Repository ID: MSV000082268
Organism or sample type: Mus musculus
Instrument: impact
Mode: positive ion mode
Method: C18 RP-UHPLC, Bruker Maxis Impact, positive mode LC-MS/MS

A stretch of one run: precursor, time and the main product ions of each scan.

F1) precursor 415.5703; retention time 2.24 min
Faint (below 15%): 84.079	127.084	130.088	147.112	226.153	297.192	315.200. Moderate (15-50%): 216.133	244.165. Intense (above 50% of base peak): 129.101.

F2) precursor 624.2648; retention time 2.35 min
Faint (below 15%): 157.095	159.074	187.069	275.140	437.199. Moderate (15-50%): 177.085	185.090	622.023. Intense (above 50% of base peak): 136.074	274.137.

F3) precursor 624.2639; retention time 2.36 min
Faint (below 15%): 157.095	159.075	187.069	275.140	437.199. Moderate (15-50%): 177.085	185.090	622.023. Intense (above 50% of base peak): 136.074	274.137.

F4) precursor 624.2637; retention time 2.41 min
Faint (below 15%): 157.095	177.085	185.090	275.140	477.984	540.000	558.008. Moderate (15-50%): 136.073	274.137. Intense (above 50% of base peak): 622.022.

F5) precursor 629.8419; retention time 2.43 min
Faint (below 15%): 130.105	207.111	240.132	512.794	513.296. Moderate (15-50%): 136.073	200.137	448.746	629.841. Intense (above 50% of base peak): 129.100.

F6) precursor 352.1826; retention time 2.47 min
Faint (below 15%): 123.042	137.077	143.115	147.042. Moderate (15-50%): 86.095	193.094	239.099. Intense (above 50% of base peak): 136.073	165.052	182.079.

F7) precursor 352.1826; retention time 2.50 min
Faint (below 15%): 123.042	137.076	143.116	147.041. Moderate (15-50%): 86.095	193.094	239.100. Intense (above 50% of base peak): 136.073	165.052	182.079.

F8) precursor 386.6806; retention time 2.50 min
Faint (below 15%): 182.078	185.093	209.100	228.115	245.140. Moderate (15-50%): 165.052	379.204. Intense (above 50% of base peak): 136.073	227.110	244.137.

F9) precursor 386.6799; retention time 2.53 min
Faint (below 15%): 70.064	157.095	185.092	209.100	228.113. Moderate (15-50%): 165.052	379.204. Intense (above 50% of base peak): 136.073	227.111	244.137.

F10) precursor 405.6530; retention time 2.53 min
Faint (below 15%): 107.047	119.047	147.074	240.131	367.129. Moderate (15-50%): 129.100	244.125	271.107	280.115. Intense (above 50% of base peak): 136.073.

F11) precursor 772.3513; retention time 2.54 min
Faint (below 15%): 185.089	227.111	244.136	366.161	367.166	407.196	529.220	609.291	610.295. Intense (above 50% of base peak): 772.352.

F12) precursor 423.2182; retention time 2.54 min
Moderate (15-50%): 136.073	165.052	208.094	242.147	247.105. Intense (above 50% of base peak): 86.095	131.116	182.079	292.125	293.111.

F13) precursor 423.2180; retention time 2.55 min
Moderate (15-50%): 165.052	208.093	225.120	247.104	293.111. Intense (above 50% of base peak): 86.095	131.115	136.073	182.078	292.124.

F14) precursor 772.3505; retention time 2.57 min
Faint (below 15%): 227.111	244.137	366.160	390.176	410.156	529.221	609.293	769.332	770.333. Intense (above 50% of base peak): 772.349.

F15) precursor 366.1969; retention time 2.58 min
Faint (below 15%): 123.041	147.041	185.125	207.109. Moderate (15-50%): 157.131	253.114. Intense (above 50% of base peak): 86.095	136.073	165.051	182.078.

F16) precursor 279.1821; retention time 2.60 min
Faint (below 15%): 91.053	121.082	135.088	186.124	191.079	200.067. Moderate (15-50%): 84.079	103.051	129.099. Intense (above 50% of base peak): 120.078.

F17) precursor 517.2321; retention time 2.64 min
Moderate (15-50%): 157.094	185.088	276.130. Intense (above 50% of base peak): 188.067	205.093	224.098	242.109	285.151	313.145	517.231.

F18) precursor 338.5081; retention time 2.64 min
Faint (below 15%): 70.063	130.085	149.007	155.091. Moderate (15-50%): 84.078	120.077	129.099	147.109	244.162. Intense (above 50% of base peak): 110.069.

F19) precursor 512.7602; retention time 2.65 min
Moderate (15-50%): 145.057	159.089	185.088. Intense (above 50% of base peak): 157.094	188.067	205.093	224.098	242.109	285.151	313.145.

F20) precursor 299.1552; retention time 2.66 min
Faint (below 15%): 70.064	112.084	121.081	157.105	185.099	228.097	245.123. Moderate (15-50%): 103.052	287.145. Intense (above 50% of base peak): 120.078.

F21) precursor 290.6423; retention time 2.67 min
Faint (below 15%): 70.063	98.057	112.084	119.068	121.083	157.104	166.083	287.148. Moderate (15-50%): 103.052. Intense (above 50% of base peak): 120.078.

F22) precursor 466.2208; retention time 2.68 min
Moderate (15-50%): 86.094	136.073	165.051	171.109	182.077	216.061	237.082	262.066	279.092. Intense (above 50% of base peak): 143.114.

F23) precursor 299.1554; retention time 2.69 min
Faint (below 15%): 70.064	84.042	112.084	121.081	157.105	185.099	228.097. Moderate (15-50%): 103.052	287.145. Intense (above 50% of base peak): 120.078.

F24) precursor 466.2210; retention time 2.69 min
Moderate (15-50%): 86.094	136.072	165.051	171.109	182.078	216.061	237.082	262.066	279.092. Intense (above 50% of base peak): 143.114.

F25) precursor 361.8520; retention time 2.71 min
Moderate (15-50%): 70.063	84.079	181.058	217.130. Intense (above 50% of base peak): 84.042	110.069	120.078	129.099	130.046	176.115.

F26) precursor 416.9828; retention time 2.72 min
Moderate (15-50%): 70.064	84.042	86.095	129.100	148.058	232.124	246.159	251.151. Intense (above 50% of base peak): 110.069	231.119.

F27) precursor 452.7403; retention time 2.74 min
Faint (below 15%): 84.079	86.095	91.052	126.052	137.076	189.083	217.077. Moderate (15-50%): 119.046	129.099. Intense (above 50% of base peak): 136.073.

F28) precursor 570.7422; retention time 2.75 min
Moderate (15-50%): 101.069	102.052	167.078	240.095. Intense (above 50% of base peak): 84.043	195.073	213.083	241.078	304.157	451.221.

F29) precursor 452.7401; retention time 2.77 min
Faint (below 15%): 84.079	86.095	91.052	102.052	137.076	189.083	217.078. Moderate (15-50%): 119.047	129.100. Intense (above 50% of base peak): 136.073.

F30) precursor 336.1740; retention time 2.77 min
Faint (below 15%): 123.041. Moderate (15-50%): 112.085	157.105	165.051	182.078	233.124	275.146	292.172	320.167. Intense (above 50% of base peak): 136.073.

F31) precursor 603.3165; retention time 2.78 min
Faint (below 15%): 137.076	147.074	183.146	211.141	217.080	219.077	357.207. Moderate (15-50%): 129.099	603.316. Intense (above 50% of base peak): 136.073.

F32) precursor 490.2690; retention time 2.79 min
Faint (below 15%): 159.089	197.124. Moderate (15-50%): 84.079	120.079	136.072	182.078	215.135	275.145	372.138. Intense (above 50% of base peak): 129.099.

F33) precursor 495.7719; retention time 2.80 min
Faint (below 15%): 84.042	102.053	136.073	203.098	230.146	231.094. Moderate (15-50%): 84.079	120.078	215.134. Intense (above 50% of base peak): 129.099.

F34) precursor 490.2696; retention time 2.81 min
Faint (below 15%): 141.099. Moderate (15-50%): 70.064	84.079	86.094	110.068	136.072	226.150	231.118	435.261. Intense (above 50% of base peak): 129.100.

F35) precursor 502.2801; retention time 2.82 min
Moderate (15-50%): 86.095	101.069	129.063	132.099	197.125	215.136	240.094	260.157. Intense (above 50% of base peak): 242.146	243.131.

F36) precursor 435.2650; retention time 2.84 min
Faint (below 15%): 86.095	185.100	270.188	271.173	289.202. Moderate (15-50%): 175.116	253.162	305.156. Intense (above 50% of base peak): 288.198	435.265.

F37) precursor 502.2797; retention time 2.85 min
Moderate (15-50%): 86.095	101.069	129.063	132.099	197.125	215.135	240.093	260.156. Intense (above 50% of base peak): 242.146	243.131.

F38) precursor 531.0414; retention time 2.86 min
Moderate (15-50%): 203.063	262.100	491.313. Intense (above 50% of base peak): 110.069	148.057	185.052	226.115	231.120	355.155	519.306.

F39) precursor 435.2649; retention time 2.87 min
Faint (below 15%): 289.201. Moderate (15-50%): 86.094	110.069	120.078	129.099	175.116	253.162	305.155. Intense (above 50% of base peak): 288.199	435.264.

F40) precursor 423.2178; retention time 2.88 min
Faint (below 15%): 119.047	132.099	137.076	147.041	197.125	202.083	243.131. Moderate (15-50%): 181.094	242.146. Intense (above 50% of base peak): 136.073.

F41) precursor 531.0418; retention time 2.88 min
Intense (above 50% of base peak): 110.069	185.053	203.063	226.114	228.047	231.120	245.073	262.099	355.155	519.307.

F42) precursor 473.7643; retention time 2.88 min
Faint (below 15%): 132.099	137.076	197.125	239.146	240.130	399.254. Moderate (15-50%): 129.100	169.130	181.094. Intense (above 50% of base peak): 136.073.

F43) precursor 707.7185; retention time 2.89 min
Moderate (15-50%): 226.115	519.306	549.971	582.995. Intense (above 50% of base peak): 245.073	262.098	355.156	549.639	646.879	647.379.

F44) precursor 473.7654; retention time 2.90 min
Faint (below 15%): 132.099	137.076	147.041	197.125	239.147	240.131. Moderate (15-50%): 129.100	169.131	181.094. Intense (above 50% of base peak): 136.073.

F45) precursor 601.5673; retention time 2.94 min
Faint (below 15%): 84.080	130.103	157.095	217.132	231.121	310.172. Moderate (15-50%): 216.131	226.152	407.224. Intense (above 50% of base peak): 129.100.

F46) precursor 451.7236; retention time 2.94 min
Moderate (15-50%): 104.051	110.069	127.084	155.081	175.087	226.151	231.121	310.174	407.225. Intense (above 50% of base peak): 129.100.

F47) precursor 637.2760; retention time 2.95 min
Faint (below 15%): 70.064	189.085	421.204. Moderate (15-50%): 157.095	185.090	217.079	253.115	288.116	351.170. Intense (above 50% of base peak): 350.167.

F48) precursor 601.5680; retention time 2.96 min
Faint (below 15%): 84.079	130.103	136.073	157.095	266.158	310.173	407.224. Moderate (15-50%): 216.131	226.152. Intense (above 50% of base peak): 129.100.

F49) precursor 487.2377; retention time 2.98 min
Faint (below 15%): 119.047	129.100	137.077	147.042	181.095	226.116	292.126	390.162	407.188. Intense (above 50% of base peak): 136.074.

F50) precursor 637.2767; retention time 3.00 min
Moderate (15-50%): 129.100	157.094	169.095	185.090	217.079	226.116	253.114	288.118	351.169. Intense (above 50% of base peak): 350.168.

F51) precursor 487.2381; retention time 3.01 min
Faint (below 15%): 119.047	137.077	147.041	181.094	226.116	292.127	390.162	407.189. Moderate (15-50%): 129.100. Intense (above 50% of base peak): 136.074.

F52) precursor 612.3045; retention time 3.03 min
Moderate (15-50%): 129.100	136.074	361.195	376.688	492.737. Intense (above 50% of base peak): 110.069	223.152	251.148	376.186	411.723.

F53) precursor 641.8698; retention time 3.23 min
Faint (below 15%): 70.064	129.101	173.128	201.122	216.095	216.133	227.101	245.131. Moderate (15-50%): 147.075. Intense (above 50% of base peak): 244.128.

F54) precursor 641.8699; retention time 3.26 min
Faint (below 15%): 86.095	129.100	201.125	216.099	216.134	227.101	245.131. Moderate (15-50%): 147.076	173.128. Intense (above 50% of base peak): 244.128.

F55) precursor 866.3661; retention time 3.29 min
Faint (below 15%): 205.096	242.113	285.155	680.302	866.366. Moderate (15-50%): 136.075	313.150	518.242	662.277. Intense (above 50% of base peak): 517.239.

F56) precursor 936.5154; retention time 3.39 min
Faint (below 15%): 173.128	226.118	524.320	782.970. Moderate (15-50%): 354.214	732.432	732.934	781.966	782.468. Intense (above 50% of base peak): 936.515.

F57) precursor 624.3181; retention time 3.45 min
Faint (below 15%): 86.096	132.101	217.081	217.134	219.134	245.077	477.991	540.006	558.015. Intense (above 50% of base peak): 622.029.

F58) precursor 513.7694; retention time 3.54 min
Moderate (15-50%): 155.080	183.146	217.131	235.141	337.220	365.214	366.211	423.231. Intense (above 50% of base peak): 136.074	156.075.

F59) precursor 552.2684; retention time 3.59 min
Faint (below 15%): 165.052	211.142	293.110	351.199. Moderate (15-50%): 182.079	183.147	268.163	327.130. Intense (above 50% of base peak): 136.074	299.136.

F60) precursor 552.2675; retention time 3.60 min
Faint (below 15%): 165.052	211.141	293.110	351.199. Moderate (15-50%): 182.078	183.147	268.162	299.135	327.130. Intense (above 50% of base peak): 136.073.

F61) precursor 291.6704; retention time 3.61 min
Faint (below 15%): 86.095	103.052	112.086	115.083	121.082	185.103	194.117	259.153. Moderate (15-50%): 253.164. Intense (above 50% of base peak): 120.078.

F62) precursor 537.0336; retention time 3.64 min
Faint (below 15%): 84.079	240.131	243.130. Moderate (15-50%): 86.095	110.069	129.101	136.074	195.085	233.162. Intense (above 50% of base peak): 120.078.

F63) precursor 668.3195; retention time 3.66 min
Faint (below 15%): 120.078	228.102	261.140. Moderate (15-50%): 136.073	199.105	227.099	243.130	283.140	359.195. Intense (above 50% of base peak): 358.192.

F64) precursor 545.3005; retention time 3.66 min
Faint (below 15%): 160.092	200.136	215.114	287.146. Moderate (15-50%): 170.057	187.084	204.110	298.114	315.141. Intense (above 50% of base peak): 159.089.

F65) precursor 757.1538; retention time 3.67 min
Moderate (15-50%): 201.120	226.115	237.120	354.208	425.245	730.398	732.420. Intense (above 50% of base peak): 120.078	166.083	173.125.

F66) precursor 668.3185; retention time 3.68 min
Faint (below 15%): 120.078	228.102	261.140. Moderate (15-50%): 136.073	199.104	227.099	243.130	283.140	359.195. Intense (above 50% of base peak): 358.192.

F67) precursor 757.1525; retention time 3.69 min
Moderate (15-50%): 129.099	201.120	226.115	237.119	354.209	730.397	732.421. Intense (above 50% of base peak): 120.078	166.083	173.125.

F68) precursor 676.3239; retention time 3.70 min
Faint (below 15%): 137.076	157.130	182.078	311.134. Moderate (15-50%): 120.078	185.125	283.140	329.145	348.186. Intense (above 50% of base peak): 136.073.

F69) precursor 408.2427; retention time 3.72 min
Faint (below 15%): 72.079	86.096	91.052	119.046	120.077	137.076	146.116	171.071. Moderate (15-50%): 235.138. Intense (above 50% of base peak): 136.073.

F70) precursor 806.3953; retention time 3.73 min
Faint (below 15%): 136.074	246.113	247.139	392.173	806.391. Moderate (15-50%): 120.078	217.130	489.226	560.262. Intense (above 50% of base peak): 245.110.

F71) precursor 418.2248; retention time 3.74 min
Faint (below 15%): 84.043	132.100	137.076	171.110	193.094	197.124	243.130	334.170. Moderate (15-50%): 86.095. Intense (above 50% of base peak): 136.073.

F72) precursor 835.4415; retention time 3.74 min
Moderate (15-50%): 243.129	260.156	371.186	389.197	463.211	576.293	704.349. Intense (above 50% of base peak): 136.073	334.171	835.442.

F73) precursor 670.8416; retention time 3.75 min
Moderate (15-50%): 235.141	270.115	358.191	635.323. Intense (above 50% of base peak): 136.073	173.125	201.120	217.129	300.188	634.320.

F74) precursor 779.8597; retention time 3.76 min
Moderate (15-50%): 136.073	157.094	182.077	185.088	226.114	235.140	253.114	263.134	351.167. Intense (above 50% of base peak): 350.164.

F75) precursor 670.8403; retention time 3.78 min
Faint (below 15%): 120.078	337.214. Moderate (15-50%): 136.073	217.129	270.114	300.186	635.321. Intense (above 50% of base peak): 173.125	201.119	634.318.

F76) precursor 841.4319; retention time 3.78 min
Moderate (15-50%): 598.785. Intense (above 50% of base peak): 86.094	201.119	229.114	245.181	358.154	598.284	719.346	719.847	841.432.

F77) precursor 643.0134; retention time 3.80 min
Moderate (15-50%): 86.094	129.099	155.078	183.145	268.160	351.196	464.745	530.332. Intense (above 50% of base peak): 136.072	249.155.

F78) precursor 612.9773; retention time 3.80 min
Moderate (15-50%): 129.099	141.099	169.094	217.129	227.098	245.123	247.139	326.164. Intense (above 50% of base peak): 120.078	219.144.

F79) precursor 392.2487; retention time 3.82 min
Faint (below 15%): 103.052	121.081	234.164	245.182. Moderate (15-50%): 86.095	233.161. Intense (above 50% of base peak): 120.078.

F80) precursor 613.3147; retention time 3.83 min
Moderate (15-50%): 120.078	136.073	156.074	217.129	300.186	337.218	521.283. Intense (above 50% of base peak): 173.125	201.120	520.280.

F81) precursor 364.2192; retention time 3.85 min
Faint (below 15%): 121.082	293.183. Moderate (15-50%): 146.115	191.115. Intense (above 50% of base peak): 120.079.

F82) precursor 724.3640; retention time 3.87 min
Moderate (15-50%): 86.095	197.126	215.137	327.170	475.216	542.747	543.248. Intense (above 50% of base peak): 169.132	233.148	326.169.

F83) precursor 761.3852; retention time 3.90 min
Moderate (15-50%): 269.104	410.200. Intense (above 50% of base peak): 323.168	380.168	392.189	485.235	640.359	673.335	682.344	747.862.

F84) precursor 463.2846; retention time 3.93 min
Faint (below 15%): 121.081	192.118	220.112	233.161	261.155. Moderate (15-50%): 86.095	219.109	245.182. Intense (above 50% of base peak): 120.078	191.115.

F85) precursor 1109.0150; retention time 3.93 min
Faint (below 15%): 183.146	845.397. Moderate (15-50%): 211.141	212.100	416.231	950.944	951.446	951.947. Intense (above 50% of base peak): 415.228	1109.016.

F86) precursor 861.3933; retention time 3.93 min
Faint (below 15%): 157.094	328.133	426.196. Moderate (15-50%): 136.073	185.089	253.114	299.134	351.169. Intense (above 50% of base peak): 327.129	350.166.

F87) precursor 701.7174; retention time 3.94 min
Faint (below 15%): 185.162	200.180	331.155. Moderate (15-50%): 86.095	129.100	188.067	205.094	230.109. Intense (above 50% of base peak): 199.177	227.172.

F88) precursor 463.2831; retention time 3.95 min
Faint (below 15%): 121.081	132.098	192.117	220.111	233.160	245.181. Moderate (15-50%): 86.094	219.109. Intense (above 50% of base peak): 120.078	191.114.

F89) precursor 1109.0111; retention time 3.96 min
Faint (below 15%): 422.232. Moderate (15-50%): 183.145	211.140	212.099	416.229	950.940	951.441	951.942. Intense (above 50% of base peak): 415.226	1109.011.

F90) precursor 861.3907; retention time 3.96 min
Faint (below 15%): 157.093	328.131	426.194. Moderate (15-50%): 136.073	185.088	253.113	299.133	351.168. Intense (above 50% of base peak): 327.127	350.164.

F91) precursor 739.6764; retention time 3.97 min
Faint (below 15%): 146.057	184.104. Moderate (15-50%): 86.094	159.088	183.145	205.093	211.139	415.226. Intense (above 50% of base peak): 188.066	212.098.

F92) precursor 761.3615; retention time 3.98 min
Moderate (15-50%): 269.096	410.188	682.322	747.840. Intense (above 50% of base peak): 323.158	380.157	392.177	485.220	640.340	673.316.

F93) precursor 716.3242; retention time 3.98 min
Moderate (15-50%): 228.125	243.099	345.131	443.183	470.218	617.280. Intense (above 50% of base peak): 136.070	233.119	261.114	442.179.

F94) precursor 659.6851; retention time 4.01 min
Moderate (15-50%): 130.057	200.129	298.103	439.722	440.224	496.261	539.282	595.821. Intense (above 50% of base peak): 129.094	159.083.

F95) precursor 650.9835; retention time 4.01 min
Moderate (15-50%): 129.094	169.088	199.097	217.121	227.090	245.115	247.130	326.153. Intense (above 50% of base peak): 120.074	219.137.

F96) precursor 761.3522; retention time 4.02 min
Moderate (15-50%): 295.124. Intense (above 50% of base peak): 323.154	380.150	392.171	410.181	485.214	640.331	673.305	682.314	747.830.

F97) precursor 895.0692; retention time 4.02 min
Moderate (15-50%): 323.154	395.207	410.182	491.235	526.242	641.335	685.787	883.391. Intense (above 50% of base peak): 392.172	640.331.

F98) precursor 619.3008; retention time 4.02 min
Moderate (15-50%): 204.123	217.121	227.090	245.115	326.153	351.184	460.723. Intense (above 50% of base peak): 120.074	219.137	247.131.

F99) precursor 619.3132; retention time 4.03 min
Moderate (15-50%): 204.127	217.126	220.144	227.095	245.120	326.160	351.191. Intense (above 50% of base peak): 120.076	219.142	247.136.

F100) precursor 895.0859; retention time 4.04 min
Moderate (15-50%): 323.160	395.216	410.189	491.244	526.253	601.315	641.347	685.802. Intense (above 50% of base peak): 392.179	640.344.

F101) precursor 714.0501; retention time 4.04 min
Moderate (15-50%): 130.060	200.132	231.162	315.134	621.324	677.865. Intense (above 50% of base peak): 129.097	159.086	620.823	677.363.

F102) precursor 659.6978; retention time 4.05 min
Moderate (15-50%): 86.093	130.059	200.132	298.108	439.728	496.271	539.291	595.836. Intense (above 50% of base peak): 129.098	159.087.

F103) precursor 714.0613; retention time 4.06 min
Moderate (15-50%): 130.062	200.136	231.165	315.140	620.831	621.332	677.370	677.872. Intense (above 50% of base peak): 129.099	159.088.

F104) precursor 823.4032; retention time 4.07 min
Moderate (15-50%): 120.078	295.134	323.165	395.220	410.196	473.202	578.270	775.375. Intense (above 50% of base peak): 392.186	640.354.

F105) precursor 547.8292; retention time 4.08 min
Moderate (15-50%): 86.095	183.145	240.153	314.188	327.684	362.212	362.714. Intense (above 50% of base peak): 313.688	376.209	376.711.

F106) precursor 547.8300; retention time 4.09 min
Moderate (15-50%): 86.094	110.069	159.089	183.147	240.154	314.186	362.211. Intense (above 50% of base peak): 313.686	376.209	376.711.

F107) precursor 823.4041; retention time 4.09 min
Moderate (15-50%): 120.078	295.135	473.202	526.260	578.269	775.374. Intense (above 50% of base peak): 323.166	392.186	410.195	640.353.

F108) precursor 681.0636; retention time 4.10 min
Moderate (15-50%): 84.042	266.120	676.555	677.061	677.307. Intense (above 50% of base peak): 110.069	136.073	159.088	676.313	676.809.

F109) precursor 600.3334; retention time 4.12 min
Faint (below 15%): 244.124. Moderate (15-50%): 86.094	120.078	129.099	132.099	183.145	211.140	339.197	591.304. Intense (above 50% of base peak): 136.073.

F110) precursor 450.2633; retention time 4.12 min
Intense (above 50% of base peak): 86.095	101.069	130.062	159.088	199.177	227.171	242.146	270.119	315.140	355.228.

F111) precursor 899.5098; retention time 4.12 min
Moderate (15-50%): 443.196	491.243	541.304	545.298	769.430. Intense (above 50% of base peak): 315.140	355.228	669.359	768.427	899.514.

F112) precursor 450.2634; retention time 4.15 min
Moderate (15-50%): 166.083	199.105	199.176. Intense (above 50% of base peak): 86.094	120.078	130.063	159.088	217.129	227.099	245.123.

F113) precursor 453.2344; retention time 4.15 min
Moderate (15-50%): 86.094	101.068	159.087	166.082	199.105	199.175. Intense (above 50% of base peak): 120.078	217.128	227.098	245.123.

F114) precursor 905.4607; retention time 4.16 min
Moderate (15-50%): 217.129	227.098	245.124	326.165	492.245	570.281	736.360	905.459. Intense (above 50% of base peak): 491.241	735.357.

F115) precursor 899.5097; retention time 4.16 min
Moderate (15-50%): 326.165	410.199. Intense (above 50% of base peak): 323.165	355.228	392.187	491.243	640.354	641.358	735.357	899.501.

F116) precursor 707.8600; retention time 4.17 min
Moderate (15-50%): 86.094	136.073	159.088	249.156	320.118	418.174. Intense (above 50% of base peak): 256.140	284.134	303.091	417.170.

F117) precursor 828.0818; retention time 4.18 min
Moderate (15-50%): 673.327	748.357	821.891. Intense (above 50% of base peak): 219.130	323.166	392.186	410.197	485.233	747.858	821.392.

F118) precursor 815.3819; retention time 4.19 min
Faint (below 15%): 136.072	311.133. Moderate (15-50%): 120.077	199.104	279.164	283.140	506.261. Intense (above 50% of base peak): 227.098	340.181	505.256.
